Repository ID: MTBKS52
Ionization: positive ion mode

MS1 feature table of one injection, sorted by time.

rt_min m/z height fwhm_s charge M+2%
4.77 114.973 1.1e1 15 - -
4.77 130.008 9.5e0 6 - -
4.77 100.512 7.1e0 3 - -
4.79 141.960 3.6e1 16 - -
4.79 801.161 2.9e1 3 - -
4.79 626.244 2.6e1 4 - -
4.79 102.012 8.1e0 5 - -
4.80 111.023 3.6e1 35 - -
4.82 115.965 1.8e1 6 - -
4.82 143.962 1.0e1 4 - -
4.83 236.940 1.1e1 5 - -
4.86 833.146 3.3e1 3 - -
4.86 624.240 2.5e1 6 - -
4.87 114.972 8.1e0 5 - -
4.88 1624.184 3.3e1 4 1 -
4.88 796.049 2.5e1 4 - -
4.88 1105.114 1.0e1 3 - -
4.89 177.054 5.4e1 6 - -
4.89 772.793 4.9e1 5 - -
4.89 1541.263 3.8e1 2 1 -
4.89 1104.074 1.1e1 4 - -
4.90 177.048 5.5e1 5 - -
4.90 648.031 4.2e1 5 - -
4.90 827.062 3.6e1 4 - -
4.90 785.148 2.7e1 5 - -
4.90 1511.258 1.6e1 3 - -
4.90 824.554 1.4e1 3 - -
4.90 413.540 1.4e1 3 - -
4.90 756.078 6.1e0 3 - -
4.90 811.098 7.1e0 3 - -
4.91 117.941 1.1e1 4 - -
4.91 412.533 8.1e0 3 - -
4.91 100.516 8.1e0 5 - -
4.92 110.022 1.4e1 12 - -
4.92 709.042 1.0e1 2 - -
4.92 626.126 9.1e0 6 - -
4.93 677.115 5.4e1 2 - -
4.93 158.004 1.6e1 7 - -
4.94 597.241 9.4e0 3 - -
4.95 301.056 2.3e1 3 - -
4.95 175.148 2.0e1 3 - -
4.96 516.121 4.4e1 2 - -
4.96 717.142 2.5e1 4 - -
4.96 433.058 1.9e1 5 - -
4.96 112.020 1.5e1 7 - -
4.96 112.962 9.1e0 10 - -
4.98 567.132 4.6e1 3 - -
4.99 177.050 1.4e1 4 - -
5.00 219.060 8.1e0 3 - -
5.01 594.216 4.4e1 4 - -
5.01 495.098 2.1e1 3 - -
5.01 102.095 7.1e0 4 - -
5.02 671.141 4.6e1 6 - -
5.02 111.986 2.0e1 4 - -
5.02 596.215 1.4e1 4 - -
5.03 596.118 1.8e1 7 - -
5.03 207.099 1.6e1 3 - -
5.03 159.962 8.1e0 5 - -
5.04 169.975 1.4e1 5 - -
5.04 143.959 7.1e0 4 - -
5.06 111.983 2.0e1 4 - -
5.06 154.997 1.8e1 6 - -
5.06 112.016 1.5e1 4 - -
5.06 158.003 1.4e1 6 - -
5.06 701.137 1.3e1 5 - -
5.06 208.942 7.1e0 7 - -
5.07 655.130 4.2e1 3 - -
5.07 331.063 2.3e1 4 - -
5.07 537.206 6.1e0 2 - -
5.08 130.969 5.4e1 53 - -
5.09 110.020 1.7e1 6 - -
5.09 171.997 1.1e1 7 - -
5.09 102.016 6.6e0 3 - -
5.10 117.940 5.8e0 7 - -
5.11 186.957 3.2e1 6 - -
5.12 112.020 2.0e1 10 - -
5.15 787.152 2.2e1 5 - -
5.16 111.990 2.0e1 9 - -
5.16 553.211 9.1e0 3 - -
5.16 744.162 8.4e0 5 - -
5.17 552.218 2.7e1 4 - -
5.18 793.119 2.2e1 5 - -
5.18 112.963 1.3e1 7 - -
5.19 186.953 3.7e1 7 - -
5.19 100.515 8.1e0 3 - -
5.22 115.969 1.8e1 10 - -
5.22 799.123 6.9e0 3 - -
5.23 128.955 5.0e1 47 - -
5.24 159.964 1.3e1 9 - -
5.24 110.021 1.2e1 6 - -
5.24 145.927 1.1e1 7 - -
5.27 263.964 2.5e1 4 - -
5.28 141.962 3.5e1 8 - -
5.28 123.048 1.7e1 3 - -
5.30 731.191 1.2e1 2 - -
5.31 589.043 3.3e1 3 - -
5.31 633.036 2.6e1 4 - -
5.31 330.059 2.1e1 3 - -
5.32 1531.158 5.8e1 3 - -
5.32 515.080 3.8e1 4 1 -
5.32 757.126 3.4e1 4 - -
5.32 332.063 2.4e1 4 - -
5.33 522.210 4.9e1 5 - -
5.35 507.078 4.8e1 3 - -
5.35 639.077 7.3e0 4 - -
5.36 128.956 4.9e1 21 - -
5.36 115.967 1.3e1 8 - -
5.36 801.132 9.1e0 3 - -
5.37 111.023 4.3e1 22 - -
5.37 465.178 8.1e0 3 - -
5.37 130.003 6.1e0 5 - -
5.39 139.987 8.1e0 3 - -
5.40 112.015 1.5e1 5 - -
5.40 835.170 1.3e1 4 - -
5.40 145.931 1.0e1 4 - -
5.41 110.022 1.5e1 11 - -
5.42 112.962 1.4e1 7 - -
5.42 100.511 1.0e1 4 - -
5.43 114.976 1.2e1 6 - -
5.45 171.990 1.2e1 6 - -
5.46 149.024 9.1e0 5 - -
5.47 111.985 2.5e1 3 - -
5.48 110.019 1.4e1 4 - -
5.48 159.967 1.3e1 10 - -
5.49 141.966 2.9e1 6 - -
5.50 660.143 1.6e1 5 - -
5.51 182.983 9.1e0 3 - -
5.52 833.182 3.0e1 4 - -
5.52 111.991 1.8e1 4 - -
5.53 791.072 6.1e0 4 - -
5.54 771.144 1.8e1 4 - -
5.54 964.176 7.1e0 4 - -
5.55 711.138 4.8e1 2 - -
5.56 112.957 1.1e1 4 - -
5.56 139.989 1.2e1 5 - -
5.58 595.240 2.3e1 4 - -
5.59 557.117 1.7e1 4 - -
5.59 169.978 1.3e1 5 - -
5.60 154.990 1.7e1 4 - -
5.61 110.019 1.3e1 5 - -
5.61 581.168 1.0e1 2 - -
5.62 141.962 3.6e1 5 - -
5.63 145.932 1.3e1 5 - -
5.64 110.021 1.7e1 9 - -
5.64 102.016 6.1e0 5 - -
5.65 660.159 3.0e1 4 - -
5.65 468.203 2.6e1 4 - -
5.66 186.955 3.5e1 24 - -
5.66 100.514 1.3e1 14 - -
5.67 804.179 1.2e1 3 - -
5.68 771.180 2.6e1 2 - -
5.68 112.020 1.9e1 14 - -
5.68 184.980 9.5e0 3 - -
5.70 112.521 6.1e0 4 - -
5.72 405.100 2.8e1 4 - -
5.72 102.023 9.1e0 4 - -
5.73 130.967 4.7e1 4 - -
5.73 141.962 4.2e1 6 - -
5.73 711.143 2.9e1 4 - -
5.73 493.098 2.6e1 9 - -
5.73 769.135 1.2e1 3 - -
5.73 112.956 1.2e1 4 - -
5.73 494.119 8.1e0 5 - -
5.74 111.023 4.8e1 22 - -
5.74 579.083 3.2e1 4 - -
5.74 742.055 1.0e1 4 - -
5.74 143.959 9.1e0 3 - -
5.75 130.971 5.5e1 12 - -
5.77 171.996 1.4e1 16 - -
5.77 117.936 6.4e0 4 - -
5.78 213.144 4.7e1 4 - -
5.78 139.988 1.1e1 3 - -
5.78 114.970 1.0e1 7 - -
5.80 331.070 5.4e1 5 - -
5.80 332.063 1.5e1 4 - -
5.81 110.023 1.7e1 4 - -
5.81 236.937 8.1e0 5 - -
5.82 580.093 2.5e1 4 - -
5.83 102.099 9.1e0 5 - -
5.84 831.084 9.1e0 4 - -
5.84 581.108 7.1e0 3 - -
5.85 759.141 2.3e1 3 - -
5.86 141.963 4.0e1 8 - -
5.87 186.953 4.1e1 4 - -
5.87 159.960 1.5e1 5 - -
5.88 102.016 6.1e0 6 - -
5.89 141.959 4.7e1 7 - -
5.89 924.957 6.1e0 5 - -
5.89 110.020 1.9e1 9 - -
5.93 237.950 4.1e1 4 - -
5.94 139.995 9.1e0 7 - -
5.97 111.989 2.4e1 6 - -
5.97 115.968 1.7e1 13 - -
5.98 1023.342 1.5e1 3 - -
5.98 154.992 1.1e1 4 - -
5.99 186.957 3.5e1 11 - -
6.00 102.092 8.1e0 3 - -
6.00 117.941 1.0e1 7 - -
6.00 102.022 9.1e0 2 - -
6.01 141.962 4.8e1 9 - -
